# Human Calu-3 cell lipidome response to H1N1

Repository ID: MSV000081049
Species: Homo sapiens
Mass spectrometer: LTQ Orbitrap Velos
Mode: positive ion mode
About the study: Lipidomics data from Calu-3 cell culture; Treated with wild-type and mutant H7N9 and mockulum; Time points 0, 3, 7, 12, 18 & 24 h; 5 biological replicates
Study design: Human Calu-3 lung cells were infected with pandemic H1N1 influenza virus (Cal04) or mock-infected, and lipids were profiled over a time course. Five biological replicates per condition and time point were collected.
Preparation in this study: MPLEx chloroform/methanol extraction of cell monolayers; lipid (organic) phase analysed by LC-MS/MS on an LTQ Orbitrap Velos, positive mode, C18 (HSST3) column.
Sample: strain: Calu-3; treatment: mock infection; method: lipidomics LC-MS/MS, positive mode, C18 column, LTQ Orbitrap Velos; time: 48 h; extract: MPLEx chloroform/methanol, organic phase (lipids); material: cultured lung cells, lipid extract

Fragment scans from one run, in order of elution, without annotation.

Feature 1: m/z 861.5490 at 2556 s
279.0054 [105] 293.2755 [99] 461.2957 [176] 503.2391 [148] 505.2299 [374] 518.7905 [266] 519.6093 [164] 521.6329 [241] 523.3336 [158] 531.3074 [78] 532.3799 [76] 563.1779 [136] 591.3752 [95] 599.6158 [107] 601.5254 [519] 655.4303 [278] 657.5272 [91] 676.7582 [126] 677.5370 [109] 701.7015 [117] 703.4066 [69] 718.3033 [74] 760.7146 [71] 763.6920 [218] 775.5956 [128] 776.7130 [127] 787.4967 [114] 788.6056 [79] 801.8295 [116] 803.2107 [106] 805.3820 [127] 820.0450 [171] 834.5936 [86] 839.3804 [78] 843.5337 [1000] 844.7563 [101]

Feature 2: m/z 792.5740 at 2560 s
184.0065 [1000] 198.9283 [45] 283.9807 [62] 437.2202 [623] 463.3562 [484] 481.3026 [69] 490.4648 [53] 495.4680 [47] 609.3115 [77] 668.5188 [52] 694.5787 [170] 733.6462 [98] 752.7977 [41] 774.7754 [172] 775.5641 [115]

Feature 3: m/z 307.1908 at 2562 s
141.1815 [321] 149.0456 [1000] 167.0587 [201] 191.1353 [130] 251.2465 [76] 289.1633 [140]

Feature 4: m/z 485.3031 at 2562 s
133.0886 [1000] 137.8426 [914] 154.9920 [951] 155.1052 [854] 224.1117 [845] 236.0571 [851] 336.1109 [848] 415.4640 [865]

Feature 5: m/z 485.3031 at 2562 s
189.0174 [571] 193.0897 [638] 220.1289 [475] 220.8699 [229] 230.0709 [218] 288.3196 [498] 307.2131 [944] 329.2347 [911] 344.1718 [483] 345.3664 [928] 396.0915 [262] 403.1386 [130] 407.3652 [412] 409.3432 [293] 415.1784 [396] 425.9337 [942] 427.4283 [580] 428.4624 [555] 430.4059 [379] 433.6573 [528] 463.0799 [682] 466.5145 [1000] 467.5074 [748] 468.3532 [481] 469.3014 [460]

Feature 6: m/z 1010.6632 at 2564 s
506.4535 [124] 563.3424 [55] 564.5126 [40] 642.4073 [48] 653.2523 [43] 660.3882 [55] 667.6088 [46] 728.1450 [49] 755.5073 [45] 821.6854 [59] 830.5524 [88] 848.3749 [54] 864.9913 [50] 870.5530 [56] 900.4517 [42] 907.7467 [66] 922.9496 [51] 931.5848 [41] 947.5526 [88] 950.7195 [103] 952.1505 [68] 966.6765 [107] 974.7788 [70] 983.5004 [82] 992.5927 [1000] 993.4727 [270]

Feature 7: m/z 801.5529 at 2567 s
184.0324 [251] 218.1075 [172] 219.2152 [211] 267.9370 [78] 275.8703 [30] 305.9456 [208] 306.8369 [92] 459.3243 [202] 500.5759 [56] 503.6558 [54] 513.3223 [140] 519.3132 [28] 543.6094 [275] 567.5630 [93] 574.6332 [102] 580.6970 [102] 618.2305 [139] 631.2045 [157] 638.6300 [105] 660.9711 [96] 662.6207 [43] 677.4208 [94] 680.5887 [115] 682.7748 [56] 703.5493 [71] 730.5295 [56] 741.5463 [79] 742.6548 [208] 743.5312 [243] 759.0217 [503] 763.7548 [123] 783.6953 [170] 784.5780 [177] 796.0652 [107] 801.5635 [1000]

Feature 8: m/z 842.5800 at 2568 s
256.2937 [97] 262.2766 [648] 264.2756 [128] 266.2566 [58] 453.3439 [75] 500.6730 [782] 518.5719 [1000] 521.3010 [74] 538.3694 [56] 561.1412 [55] 582.2651 [79] 586.2947 [255] 587.2395 [71] 595.4624 [71] 612.9819 [67] 644.5253 [60] 657.4480 [57] 667.2628 [55] 680.9158 [128] 700.6366 [62] 701.5315 [55] 726.3646 [101] 743.3630 [99] 755.5137 [140] 756.1799 [67] 757.5426 [219] 762.2045 [76] 768.6024 [91] 778.4624 [67] 779.4985 [144] 783.6376 [114] 806.5553 [92] 807.1915 [75] 808.6082 [72] 824.6124 [307] 825.7130 [107]

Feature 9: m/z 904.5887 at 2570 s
286.9523 [467] 327.8949 [85] 495.3326 [244] 506.2796 [112] 523.3510 [142] 538.4772 [223] 548.3777 [163] 583.5628 [169] 607.6611 [227] 622.2932 [96] 641.8498 [226] 644.5126 [168] 671.3948 [102] 700.7249 [196] 702.8826 [130] 735.3741 [110] 752.6522 [99] 758.6833 [88] 764.6650 [139] 776.4692 [169] 785.3834 [220] 801.3944 [223] 807.8116 [87] 819.6416 [1000] 842.6808 [384] 843.5978 [126] 845.4686 [262] 846.1444 [96] 848.6010 [128] 860.7198 [85] 862.1581 [176] 868.6511 [126] 876.7135 [79] 877.4756 [112] 886.4562 [447] 887.5664 [205]

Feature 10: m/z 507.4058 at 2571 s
147.0773 [453] 223.0048 [145] 225.0205 [107] 267.0946 [59] 280.9535 [134] 307.2148 [279] 319.0308 [152] 322.1933 [194] 345.1031 [139] 349.0945 [240] 433.4789 [367] 451.4427 [136] 452.4357 [303] 477.5141 [201] 489.4333 [1000] 492.3477 [211]

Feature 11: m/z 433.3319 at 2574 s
98.9842 [1000] 149.0232 [43] 208.9527 [166] 210.9498 [224]

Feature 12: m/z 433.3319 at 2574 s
109.0320 [157] 121.0919 [150] 141.1061 [157] 207.2527 [251] 209.1118 [143] 217.2347 [117] 251.2274 [90] 289.2374 [221] 319.3023 [73] 321.0614 [1000] 321.9937 [276] 322.9786 [981] 342.9349 [67] 345.0761 [438] 376.9983 [166] 385.2951 [66] 414.1153 [79] 416.3334 [153]

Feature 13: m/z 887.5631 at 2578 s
184.0946 [171] 281.1539 [166] 307.0359 [215] 314.2869 [390] 445.2471 [304] 477.0450 [166] 519.2122 [524] 531.2623 [187] 545.5937 [395] 589.9087 [316] 594.2239 [280] 623.3232 [371] 627.6142 [722] 634.2897 [215] 639.6566 [178] 651.6549 [198] 662.8653 [196] 723.7524 [224] 725.6127 [229] 738.6053 [290] 743.4922 [284] 745.3931 [261] 746.6250 [202] 763.8837 [184] 775.2035 [323] 796.5272 [254] 803.0095 [588] 807.6161 [284] 826.8230 [337] 827.7791 [183] 829.6112 [173] 831.2273 [543] 836.1151 [226] 855.5435 [276] 868.7585 [1000] 869.6421 [608]

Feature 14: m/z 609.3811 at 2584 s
104.1071 [453] 105.1107 [56] 136.9866 [62] 150.8924 [48] 184.0731 [1000] 185.0764 [194] 200.0316 [53] 282.6946 [46] 296.0114 [52] 324.7026 [44] 338.8544 [52] 425.7934 [85] 428.6958 [51] 478.9173 [66] 536.0323 [48] 591.4609 [94]

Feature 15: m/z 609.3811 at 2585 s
281.1521 [731] 313.3895 [148] 325.2776 [369] 352.2086 [292] 553.4572 [977] 555.9771 [183] 591.7092 [974] 592.3443 [1000] 593.4796 [319] 595.2860 [268]

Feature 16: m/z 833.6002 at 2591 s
184.0728 [1000] 185.0766 [159] 207.9982 [181] 339.2874 [58] 648.5068 [53] 650.5201 [55] 774.4978 [41]

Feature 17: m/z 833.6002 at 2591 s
184.0007 [190] 207.9878 [131] 266.8869 [166] 354.8203 [523] 356.0944 [120] 379.0991 [160] 430.1469 [160] 475.2734 [179] 476.3445 [245] 477.2448 [726] 495.4036 [1000] 501.4025 [126] 541.4157 [115] 551.4607 [169] 575.3228 [145] 578.3206 [122] 626.5676 [167] 627.9489 [130] 648.4698 [742] 649.5419 [177] 666.6281 [133] 678.7163 [146] 679.6241 [723] 689.6605 [306] 722.6947 [160] 731.1753 [146] 735.7594 [551] 746.4487 [158] 759.5118 [319] 762.5470 [204] 773.0234 [323] 774.5844 [491] 798.3694 [253] 801.4470 [402] 805.1309 [193] 815.5378 [739]

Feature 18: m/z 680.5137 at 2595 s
184.0730 [1000] 185.0766 [282] 186.0774 [135]

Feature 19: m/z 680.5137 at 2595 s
184.0759 [1000] 185.1175 [314] 185.9545 [213] 395.2735 [82] 425.3120 [142] 429.0412 [55] 466.4550 [114] 518.7908 [58] 583.4991 [53] 604.7299 [48] 649.4758 [85] 652.7739 [199] 663.5541 [273]

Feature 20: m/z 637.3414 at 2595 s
184.0732 [245] 185.0768 [82] 186.0772 [42] 243.0184 [42] 281.1296 [99] 282.1340 [63] 311.1406 [180] 312.1440 [180] 337.1919 [81] 338.1966 [104] 354.1904 [46] 367.2035 [224] 368.2064 [333] 375.1121 [140] 376.1153 [132] 385.2139 [44] 386.2165 [64] 431.1746 [663] 432.1779 [1000] 526.1774 [60] 582.2431 [146]

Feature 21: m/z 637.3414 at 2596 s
184.0594 [41] 297.1228 [43] 298.2061 [40] 353.1333 [71] 354.1583 [123] 367.2450 [76] 368.1387 [107] 375.0859 [320] 376.1064 [358] 431.1671 [742] 432.1827 [1000] 514.4745 [57] 582.2427 [136] 621.3940 [48]

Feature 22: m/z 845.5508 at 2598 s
125.9063 [66] 184.0730 [312] 192.8658 [55] 252.2681 [146] 253.2729 [96] 264.2678 [1000] 265.2716 [676] 312.7827 [60] 397.8628 [54] 431.2761 [51] 499.0419 [59] 516.4899 [55] 559.6923 [57] 581.0239 [63] 682.8730 [57] 688.0037 [50] 802.3307 [58]

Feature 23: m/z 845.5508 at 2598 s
264.2242 [308] 265.2763 [505] 282.1865 [48] 283.1668 [46] 357.2249 [43] 441.2687 [45] 459.5605 [47] 467.2794 [128] 475.2723 [48] 502.6024 [225] 503.5410 [433] 504.9465 [97] 507.4570 [45] 508.2068 [48] 518.5564 [44] 520.6999 [130] 521.5899 [1000] 540.7972 [68] 561.2150 [43] 660.7710 [49] 665.9808 [87] 683.6891 [51] 726.4707 [47] 727.7036 [47] 758.5807 [108] 759.4684 [53] 786.6150 [64] 788.4192 [45] 789.7428 [84] 791.0632 [92] 797.6576 [66] 803.6689 [202] 810.2338 [43] 815.4880 [85] 827.5304 [92] 828.6591 [47]

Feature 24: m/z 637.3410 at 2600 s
297.0686 [79] 311.0903 [57] 337.2368 [43] 353.1577 [110] 367.1711 [116] 375.1001 [405] 385.1943 [48] 417.1721 [40] 431.1869 [1000] 581.2506 [263]

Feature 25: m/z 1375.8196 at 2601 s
321.9133 [156] 384.6519 [242] 493.7931 [140] 512.1239 [425] 700.6722 [276] 701.6021 [451] 739.4635 [336] 748.0950 [380] 751.7001 [247] 786.7012 [150] 821.1730 [188] 847.4293 [245] 927.6207 [430] 928.5360 [166] 941.1047 [195] 1010.8492 [160] 1027.7611 [261] 1037.6003 [145] 1142.3790 [140] 1173.0353 [285] 1189.6418 [389] 1198.1947 [283] 1212.0834 [601] 1214.7084 [246] 1229.9105 [244] 1241.4022 [222] 1247.9349 [178] 1315.3284 [504] 1316.6294 [156] 1328.3245 [553] 1336.3086 [214] 1340.0884 [443] 1347.8615 [314] 1356.8112 [784] 1357.8240 [1000] 1358.7230 [289]

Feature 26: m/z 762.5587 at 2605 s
135.1167 [42] 184.0730 [1000] 185.0767 [51] 247.2418 [50] 265.2521 [146] 339.2890 [350] 603.5339 [387] 621.5441 [373]

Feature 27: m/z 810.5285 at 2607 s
185.2105 [105] 333.2812 [105] 371.2524 [226] 400.0848 [286] 460.3297 [148] 464.4308 [107] 471.3765 [105] 490.2510 [156] 511.1818 [120] 512.6180 [256] 524.7660 [224] 528.1456 [96] 529.2480 [101] 610.4381 [121] 625.7252 [528] 640.6082 [318] 670.5498 [175] 672.7747 [303] 699.6844 [274] 707.6031 [240] 712.3593 [573] 713.5343 [235] 749.6949 [416] 750.7650 [239] 751.6089 [988] 754.4869 [180] 757.3472 [77] 765.4465 [257] 766.3949 [291] 782.6903 [103] 784.8351 [131] 792.2065 [576] 792.8127 [1000] 801.1895 [113] 807.2151 [504] 808.2715 [199]

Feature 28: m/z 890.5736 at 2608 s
286.9839 [1000] 288.1208 [137] 346.3552 [67] 402.2630 [68] 403.0791 [88] 434.0864 [101] 522.2546 [97] 530.3984 [87] 581.4062 [180] 607.3049 [72] 608.5976 [155] 625.3461 [145] 626.2348 [167] 627.2069 [96] 628.6072 [105] 648.6683 [136] 667.6272 [70] 679.6331 [87] 694.4645 [75] 705.5452 [97] 708.2563 [165] 728.5844 [153] 749.4205 [105] 762.6904 [78] 772.2734 [74] 793.7439 [67] 803.5297 [73] 812.4506 [78] 817.4462 [64] 820.5081 [133] 830.6273 [204] 832.7164 [103] 858.1866 [123] 872.5502 [418] 882.4965 [73] 885.5569 [76]

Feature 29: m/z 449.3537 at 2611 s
99.0810 [81] 100.1255 [64] 141.0639 [468] 142.0518 [409] 143.0724 [167] 149.0348 [48] 150.0855 [52] 289.0880 [373] 290.1262 [1000] 291.1353 [912] 307.2327 [54] 308.2480 [206] 309.1985 [126] 431.2846 [78]

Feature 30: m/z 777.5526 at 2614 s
184.1175 [1000] 185.0624 [318] 186.1905 [169] 227.0898 [151] 276.0028 [150] 277.1950 [240] 307.8224 [116] 329.9076 [231] 340.3245 [433] 422.2888 [469] 437.3575 [234] 464.3109 [240] 481.3087 [216] 594.1300 [120] 636.7645 [530] 651.4196 [360] 652.2998 [320] 657.8009 [87] 685.3517 [248] 702.2220 [275] 716.5808 [108] 718.4048 [238] 731.6289 [251] 741.3457 [299] 743.3578 [706] 745.5189 [239] 749.0608 [504] 750.5929 [334] 751.3429 [443] 759.3577 [573]

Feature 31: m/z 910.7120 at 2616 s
184.0729 [138] 265.0091 [40] 283.0184 [1000] 284.0220 [218] 628.5359 [178] 650.5157 [61]

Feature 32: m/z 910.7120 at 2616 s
282.9691 [569] 283.9875 [121] 627.7484 [67] 628.6060 [278] 649.6035 [158] 650.5158 [1000] 651.5217 [131] 668.6315 [128] 892.6578 [58]

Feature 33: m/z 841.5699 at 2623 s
262.2960 [256] 307.0121 [146] 367.2242 [287] 442.1935 [258] 454.3864 [272] 474.8191 [119] 483.2406 [202] 484.2529 [625] 485.3153 [195] 501.0864 [167] 545.3690 [108] 554.3511 [108] 559.5527 [264] 561.3236 [342] 572.0572 [634] 585.1622 [79] 625.6899 [203] 699.1311 [130] 722.4785 [325] 723.6494 [201] 743.7433 [200] 754.6564 [155] 767.4418 [1000] 781.9476 [108] 782.6697 [261] 783.6581 [106] 785.5481 [131] 796.7421 [160] 797.7240 [286] 798.3280 [120] 805.4380 [491] 809.3383 [69] 809.9572 [163] 811.2399 [192] 823.4684 [474] 824.6348 [262]

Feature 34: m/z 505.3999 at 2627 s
157.0112 [70] 293.2696 [81] 305.3618 [83] 335.2211 [57] 355.0386 [57] 412.2378 [235] 417.3727 [262] 431.2965 [152] 449.4769 [100] 455.4651 [157] 487.5706 [732] 488.4118 [548] 496.8584 [1000]

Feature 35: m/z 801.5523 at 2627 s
172.0261 [55] 184.1020 [1000] 219.1058 [109] 307.1868 [171] 343.3207 [61] 349.2927 [52] 355.2262 [168] 382.2895 [92] 450.2531 [92] 461.3094 [346] 462.2749 [461] 487.4520 [47] 496.2017 [133] 497.3229 [70] 523.3309 [110] 536.6270 [112] 537.2886 [50] 601.3891 [190] 603.4711 [215] 703.4323 [112] 742.4674 [646] 755.5421 [75] 757.5760 [149] 782.5220 [67] 783.6580 [194] 784.7848 [239] 785.6547 [88] 787.2260 [197]

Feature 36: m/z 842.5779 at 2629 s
262.2201 [67] 263.1909 [54] 264.9854 [58] 282.9957 [468] 501.6662 [61] 503.5670 [65] 518.5327 [55] 519.5035 [68] 561.5179 [1000] 562.1421 [41] 581.5197 [43] 583.5759 [111] 601.6400 [86] 602.7328 [47] 658.6004 [54] 703.4404 [45] 743.5627 [53] 745.4543 [65] 783.5936 [66] 787.5720 [42] 825.5305 [96] 826.4872 [73]

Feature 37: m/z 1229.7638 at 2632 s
521.6100 [72] 532.9426 [159] 591.8448 [227] 623.2688 [243] 645.7332 [182] 683.4825 [48] 743.8676 [216] 767.4802 [118] 770.5186 [102] 785.8934 [155] 801.3799 [81] 845.6311 [204] 865.1293 [169] 889.9572 [133] 931.4780 [165] 932.5150 [43] 938.6443 [149] 973.5891 [285] 1008.7382 [244] 1024.7289 [57] 1026.2407 [256] 1086.8088 [50] 1125.8044 [190] 1153.8669 [249] 1180.5751 [156] 1194.7776 [94] 1210.4141 [178] 1211.7124 [1000] 1220.9825 [190] 1229.7689 [358]

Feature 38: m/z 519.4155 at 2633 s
219.1390 [41] 223.2640 [49] 257.1309 [41] 262.1948 [61] 281.1113 [59] 284.0270 [284] 307.3433 [108] 311.1598 [58] 329.3688 [65] 363.0724 [86] 365.3784 [80] 413.2308 [296] 415.0323 [98] 423.3013 [59] 460.1184 [87] 463.3272 [220] 473.5711 [125] 492.4196 [122] 501.4556 [1000] 502.4048 [118] 503.2960 [180] 504.1340 [188] 510.9677 [133]

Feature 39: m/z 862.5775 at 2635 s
506.1930 [122] 507.1864 [41] 520.5657 [137] 538.5582 [127] 689.4626 [41] 819.0543 [46] 830.5560 [69] 844.6788 [1000]

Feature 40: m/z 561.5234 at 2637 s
123.1501 [366] 125.0418 [88] 127.1284 [281] 134.9926 [77] 163.0994 [449] 165.2134 [203] 169.1541 [112] 181.1630 [513] 183.1125 [358] 189.0190 [282] 207.2572 [229] 225.2145 [1000] 263.1481 [628] 271.1626 [200] 283.1740 [345] 307.3448 [605] 308.2849 [145] 319.1486 [249] 321.3511 [253] 338.1227 [245] 351.2773 [163] 357.2526 [123] 359.2318 [162] 378.1791 [180] 421.1684 [242] 436.3812 [319] 456.1811 [278] 461.4279 [97] 462.2196 [253] 488.1802 [387] 505.1949 [73] 517.7704 [225] 543.1157 [702] 544.4778 [634]
